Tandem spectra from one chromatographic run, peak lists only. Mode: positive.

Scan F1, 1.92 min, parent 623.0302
          mz      rel_int
     245.934            4
     269.936            5
     287.941            5
     289.942            6
     290.923            4
     291.935            4
     292.927            4
     311.948            3
     329.955            5
     331.952           12
     333.952            4
     351.959            8
     352.945            6
     353.956            5
     373.956            6
     393.968           21
     395.964            7
     413.977           14
     414.963            4
     415.973           14
     455.989           17
     457.983            7
     475.992           25
     477.989           39
     478.986            7
     540.005          100
     541.005           14
     558.015           37
     623.031           84

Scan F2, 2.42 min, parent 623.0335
          mz      rel_int
     125.992            3
     204.978            4
     247.934            3
     269.938            4
     287.946            5
     289.943            8
     290.928            7
     291.933            4
     311.952            4
     329.964            4
     331.955           13
     333.949            5
     351.965           11
     352.938            4
     353.959            5
     371.965            4
     373.972            4
     391.965            4
     393.969           23
     395.968            5
     413.979           13
     414.981            3
     415.969           13
     416.963            4
     455.987           18
     457.982            5
     475.993           23
     477.989           35
     478.986            6
     540.006          100
     541.008           14
     558.017           35
     559.016            4
     623.032           85

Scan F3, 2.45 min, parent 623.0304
          mz      rel_int
     125.991            3
     204.975            5
     245.937            3
     247.930            3
     269.936            5
     274.935            4
     287.949            3
     289.940            7
     290.926            5
     291.938            5
     309.948            3
     311.949            4
     329.957            6
     331.957           13
     333.945            4
     351.959            8
     352.943            4
     353.950            7
     354.936            3
     373.963            4
     393.969           21
     395.966            5
     413.978           15
     415.973           13
     416.957            3
     455.986           22
     457.981            8
     475.993           23
     477.989           40
     478.991            4
     539.884            5
     540.005           92
     541.009           15
     558.015           33
     559.008            4
     623.031          100

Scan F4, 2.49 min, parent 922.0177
          mz      rel_int
     267.075            5
     298.168            4
     300.989            5
     301.070          100
     301.186            5
     302.026            5
     302.072           13
     319.088            6
     336.127            5
     369.111            5
     457.269            5
     536.070            5
     567.935            5
     644.027            5
     789.961            5
     922.009           82

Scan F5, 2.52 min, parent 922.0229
          mz      rel_int
     144.928            4
     226.005            4
     299.138            3
     300.940            5
     301.015            7
     301.071          100
     302.077           22
     319.098            3
     335.139            4
     643.982            3
     644.035            3
     922.027           51

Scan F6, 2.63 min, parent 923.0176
          mz      rel_int
     136.044            4
     242.048            3
     272.072            3
     279.102            6
     300.955            4
     301.071          100
     301.138            4
     302.068           23
     303.068           14
     305.132            4
     339.051            5
     507.151            4
     619.303            4
     622.032            4
     923.022           13

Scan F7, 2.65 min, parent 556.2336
          mz      rel_int
     170.057           18
     172.070            4
     279.094            3
     281.178            2
     282.188            2
     287.196            3
     298.219            2
     316.232            3
     440.204            3
     440.251           24
     441.257            4
     458.261          100
     459.268           29
     460.275           10
     461.271            2
     476.269           10
     477.245            3
     477.278            3
     478.279            2
     556.231           14

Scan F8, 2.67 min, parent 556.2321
          mz      rel_int
     136.078            4
     147.074            3
     170.055           23
     172.071            3
     177.071            2
     185.168            3
     194.086            2
     201.110            2
     213.129            2
     224.108            3
     225.163            2
     243.076            4
     251.148            3
     300.137            3
     316.214            3
     412.241            2
     424.229            2
     424.260            3
     440.254           30
     441.256           15
     458.175            4
     458.263          100
     458.330            3
     459.260           26
     460.178            3
     460.280           25
     461.256            3
     476.151            3
     476.216            3
     476.283           11
     477.267            5
     477.301            4
     478.252            2
     478.289            4
     493.085            3
     556.232           18

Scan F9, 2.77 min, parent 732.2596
          mz      rel_int
     209.091            6
     225.977            5
     238.127            7
     265.115            6
     283.080            5
     285.056            5
     321.177            5
     334.133            6
     347.096            6
     347.122           16
     348.102            7
     352.153            5
     413.260            5
     440.252            9
     441.243            6
     444.201            5
     458.263           28
     459.279            8
     465.234            5
     500.259            6
     616.249            6
     616.288            6
     634.180           11
     634.297          100
     635.290           52
     636.201            6
     636.284            6
     636.319           12
     696.952            5

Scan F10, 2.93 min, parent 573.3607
          mz      rel_int
     157.131           37
     158.135            5
     159.075           21
     171.110            5
     177.086           13
     182.084            4
     185.130           18
     185.165           75
     186.047           10
     186.130            9
     186.166            8
     213.102            9
     213.160          100
     214.106            3
     214.161           19
     233.083            4
     242.155            7
     272.130            7
     272.157           14
     281.214            3
     284.137            5
     284.197           72
     285.156            4
     285.199           23
     290.173            9
     300.166            5
     313.191            3
     341.219            4
     343.179            5
     343.202            8
     369.254            5
     369.296            5
     397.280            5
     444.274            4
     476.262            3
     501.160            4

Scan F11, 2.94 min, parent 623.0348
          mz      rel_int
     125.992            3
     245.936            3
     269.939            3
     287.946            5
     289.943            8
     290.930            4
     291.938            5
     292.923            4
     311.945            4
     329.953            3
     331.954           14
     332.936            3
     333.954            4
     349.962            3
     351.960           10
     353.952            5
     371.970            4
     373.963            3
     393.969           23
     395.966            5
     413.973           13
     414.964            3
     415.974           15
     455.989           19
     457.985            8
     475.994           24
     477.884            4
     477.991           34
     478.979            6
     494.011            3
     495.994            3
     540.007          100
     541.009           13
     558.015           31
     559.019            5
     623.033           96

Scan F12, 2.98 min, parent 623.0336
          mz      rel_int
     269.937            4
     287.947            5
     289.945            8
     290.928            5
     292.924            4
     311.949            3
     329.962            4
     331.956           13
     333.956            4
     351.960           10
     353.954            4
     373.970            5
     393.973           21
     413.975           15
     415.969            9
     444.286            4
     455.988           20
     457.987            7
     475.993           26
     477.990           41
     540.007          100
     541.009           13
     558.018           33
     559.024            5
     623.031           95

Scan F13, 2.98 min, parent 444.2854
          mz      rel_int
     133.096            7
     145.096            5
     157.103            5
     162.062            5
     163.096            8
     169.061            4
     169.129            5
     170.060            5
     179.001            9
     187.092            5
     187.112           11
     197.013           17
     209.137            5
     214.078            5
     214.988           13
     215.022          100
     216.021            7
     229.049            5
     237.157            5
     238.035            7
     253.205            4
     257.133            5
     267.174            6
     267.219            5
     276.169            4
     283.175            5
     285.217            6
     291.092            4
     293.189            5
     319.066            6
     339.072            8
     339.216            5
     347.230            5
     355.181            4
     416.305            5
     444.289           59

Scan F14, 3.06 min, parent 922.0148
          mz      rel_int
     202.123            4
     302.114            4
     305.131           13
     349.930            5
     361.151            6
     361.221            5
     432.093            4
     441.273            4
     442.270            7
     444.236            8
     444.282           25
     445.284            9
     458.118            5
     458.298            4
     460.277           20
     461.289            5
     466.244            8
     478.281           18
     479.281            5
     484.291            5
     500.249            5
     522.076            4
     558.231            5
     922.018          100

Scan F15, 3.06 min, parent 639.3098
          mz      rel_int
     133.062            5
     146.071            6
     170.057          100
     171.061            6
     172.071           23
     183.126            6
     196.074            7
     211.131            5
     251.173           12
     263.180            9
     264.151            9
     280.199            8
     301.123            8
     368.185            6
     370.241            6
     396.224            5
     399.082            6
     400.227            5
     414.216            6
     422.231           17
     440.259           16
     442.258           17
     444.287           11
     445.292           10
     458.244            9
     460.265           11
     470.674            6
     516.253            5
     518.258            6
     603.287           12
     604.205            7
     604.280            8
     621.159            7
     621.230            5
     637.307            7
     639.306           45

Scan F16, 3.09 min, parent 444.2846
          mz      rel_int
     105.069           10
     121.104            6
     136.074            8
     136.123            7
     143.082            7
     159.106            9
     170.056           18
     171.065            5
     172.070           14
     173.134            5
     181.102            6
     185.132            5
     197.134            5
     215.023            7
     217.123            5
     227.109            5
     241.025           18
     242.141            9
     243.030            5
     253.185            6
     265.162            5
     267.183            6
     272.230            6
     273.224            6
     285.119            5
     302.254            7
     313.203            5
     319.106            5
     320.942            5
     320.980           22
     321.974            5
     322.126            6
     345.207            5
     386.103            5
     442.268           13
     444.280          100

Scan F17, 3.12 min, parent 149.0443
          mz      rel_int
     104.005            6
     104.971            7
     115.004           52
     116.003            9
     116.999            8
     119.068           11
     124.977            6
     133.012          100
     134.014           23
     134.994            8
     135.013            9
     138.063            7
     149.048            6

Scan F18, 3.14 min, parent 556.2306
          mz      rel_int
     120.079            2
     126.055            2
     147.088            3
     170.057           89
     171.058            7
     171.112            2
     172.042            4
     172.073           19
     173.138            2
     197.132            3
     231.092            2
     249.086            2
     253.195            7
     271.197            2
     412.257           18
     413.239            4
     422.245            2
     424.259            4
     430.270            2
     440.252           76
     441.178            2
     441.256           32
     442.183            5
     442.268           32
     443.267            9
     456.253            5
     457.254            4
     458.265          100
     459.263           35
     460.276           25
     461.274            5
     476.274            3
     478.287            2
     538.212            4

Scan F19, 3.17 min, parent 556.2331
          mz      rel_int
     146.110            2
     170.056          100
     171.056            7
     171.113            2
     172.071           11
     210.080            2
     253.197            5
     254.200            2
     256.106            2
     259.105            2
     265.117            2
     271.214            2
     412.188            3
     412.255           20
     413.225            5
     413.264            7
     414.277            6
     424.277            2
     440.159            3
     440.252           52
     441.253           11
     442.165            2
     442.267           36
     443.268            7
     457.317            4
     458.118            2
     458.216           12
     458.264           59
     459.261           15
     460.227            4
     460.276           13
     461.274            3
     494.207            2
     556.231            2

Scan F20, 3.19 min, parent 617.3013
          mz      rel_int
     126.024            5
     137.095            4
     175.120            4
     197.135            6
     207.947            4
     227.148            4
     229.924            4
     289.938            4
     309.947            5
     315.175            5
     331.957            5
     333.931            5
     350.238            6
     393.972           17
     395.949            4
     395.978            4
     413.976           10
     415.983            7
     455.979            8
     457.976            4
     464.272           11
     465.278            5
     474.281            5
     476.001           10
     477.985           23
     491.294            8
     492.157            5
     492.285          100
     493.292           33
     494.290            4
     518.266            6
     539.939            9
     540.004           30
     558.022           11
     614.274            5
     617.307           54

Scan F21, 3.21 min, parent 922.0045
          mz      rel_int
     138.060           46
     145.053           49
     175.978           43
     189.020           55
     201.123           49
     277.135           43
     294.139           43
     337.128           52
     407.141           60
     430.108           44
     440.246          100
     489.154           67
     518.214           42
     622.027           45
     712.197           55

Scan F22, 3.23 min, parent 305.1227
          mz      rel_int
     124.013            5
     126.025            5
     133.074            8
     136.077            5
     143.063            9
     144.040            6
     146.055            6
     147.091           36
     174.103           12
     175.085           14
     176.084            9
     190.098            5
     191.086           11
     192.081            5
     193.106            6
     200.078           13
     203.087           11
     205.104           11
     216.113            9
     217.112           17
     218.090          100
     219.095           19
     232.088            6
     234.130           14
     240.988            7
     241.032            5
     242.077           14
     243.003            6
     243.110           11
     245.097           16
     246.081           59
     247.086            7
     260.040            8
     260.095            9
     261.115            6
     262.111            7

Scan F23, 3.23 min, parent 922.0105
          mz      rel_int
     115.073           22
     170.054           41
     279.223           37
     293.154           18
     315.222           18
     392.160           26
     395.195           22
     440.252          100
     442.263           59
     443.282           19
     444.279           20
     458.269           26
     460.238           40
     460.284           96
     461.274           72
     478.292           30
     531.265           21
     690.245           20
     789.926           21

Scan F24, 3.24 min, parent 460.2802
          mz      rel_int
     124.053            4
     126.064            5
     132.075            3
     143.089            3
     152.043            2
     170.056          100
     171.060            9
     172.072           18
     173.073            3
     185.130            3
     196.061            3
     201.117            2
     239.177            3
     251.186            3
     252.180            2
     253.198            5
     298.220            4
     412.260            2
     422.246            5
     424.263            2
     440.119            2
     440.255           48
     441.113            2
     441.259           22
     442.270           20
     443.282            4
     458.210            3

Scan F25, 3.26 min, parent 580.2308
          mz      rel_int
     126.015            6
     141.078            5
     147.999           10
     162.096            5
     170.054           20
     171.046            6
     172.070            6
     184.079            5
     192.044            5
     195.111            7
     227.114            5
     231.062            5
     239.183            6
     253.197            5
     277.197            6
     303.058            5
     381.140            6
     391.268            5
     425.247            6
     440.264           12
     442.216            8
     442.277           15
     443.281            5
     460.276           10
     462.219           12
     464.177            6
     464.259           10
     465.230            5
     480.247           15
     481.235            6
     482.170            7
     482.261          100
     483.267           25
     484.273            6
     487.332            6
     577.286            5

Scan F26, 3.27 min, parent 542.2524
          mz      rel_int
     126.064            2
     132.075            2
     159.121            2
     170.055           28
     171.054            2
     171.120            2
     172.072            6
     253.199            2
     300.233            2
     426.271            7
     427.274            4
     442.173            4
     442.269          100
     443.272           32
     444.200            6
     444.286           96
     445.289           23
     446.273            3
     460.275            7
     461.281            3
     462.224            4
     462.294           18
     463.297            5
     464.304            2
     540.221            4
     542.252           22

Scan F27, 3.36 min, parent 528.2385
          mz      rel_int
     131.089            3
     144.064            5
     147.115            4
     156.008            4
     156.043           24
     158.060            8
     161.141            4
     171.114            4
     173.097            4
     181.100            7
     183.148            5
     187.081            3
     199.146            5
     199.174            4
     227.094            4
     233.118            4
     239.177            3
     250.141            3
     254.116            3
     255.209            9
     291.151            3
     300.105            4
     314.125            3
     329.205            4
     329.247            5
     349.201            3
     351.243            6
     369.184            4
     372.261            5
     387.188            4
     412.257           23
     413.240            8
     430.149            6
     430.268          100
     431.271           28
     468.176            4

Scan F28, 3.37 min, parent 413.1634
          mz      rel_int
     107.083           11
     121.100           14
     145.099           13
     147.115           19
     157.103           13
     159.113           17
     169.079           12
     183.092           22
     199.085            9
     211.086           42
     213.058           13
     213.103           14
     227.182            9
     229.097           81
     230.070           19
     239.081           84
     241.102           14
     241.192           57
     244.084           10
     251.174           10
     257.091           91
     272.078           26
     273.086          100
     287.207           12
     289.084           18
     292.119           11
     293.059           13
     297.187           27
     306.125           12
     321.048           37
     332.118           14
     334.125           37
     339.066           14
     339.161           16
     370.100           14
     398.088           25

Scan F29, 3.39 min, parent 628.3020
          mz      rel_int
     101.074            7
     116.073            7
     157.056            9
     166.051            9
     199.142            6
     201.131            8
     207.120            7
     213.098            8
     213.158            7
     228.136            7
     239.079           24
     256.070            7
     303.131            6
     448.142            6
     469.302            7
     469.335           18
     484.238            6
     487.333           15
     488.318            9
     492.192            6
     495.253            6
     495.299            9
     510.175           38
     511.182           11
     512.310           11
     513.203            7
     513.307           70
     514.317           17
     528.193           13
     528.324            7
     530.332          100
     531.194            7
     531.327           18
     533.207           12
     548.365            6
     625.036           12

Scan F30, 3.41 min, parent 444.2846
          mz      rel_int
     107.085            1
     145.098            2
     147.117            1
     159.115            2
     161.133            2
     170.010            2
     170.055           62
     171.059            6
     172.071           16
     173.077            2
     173.132            2
     185.127            1
     196.071            2
     253.199            1
     255.211            5
     256.222            2
     267.203            2
     284.235            3
     302.228            1
     426.275           21
     427.276            4
     442.266            3
     444.284          100

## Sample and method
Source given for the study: animalia
Mass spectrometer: maXis
Preparation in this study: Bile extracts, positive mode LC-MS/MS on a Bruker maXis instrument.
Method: positive mode LC-MS/MS, maXis
Material: bile
Study: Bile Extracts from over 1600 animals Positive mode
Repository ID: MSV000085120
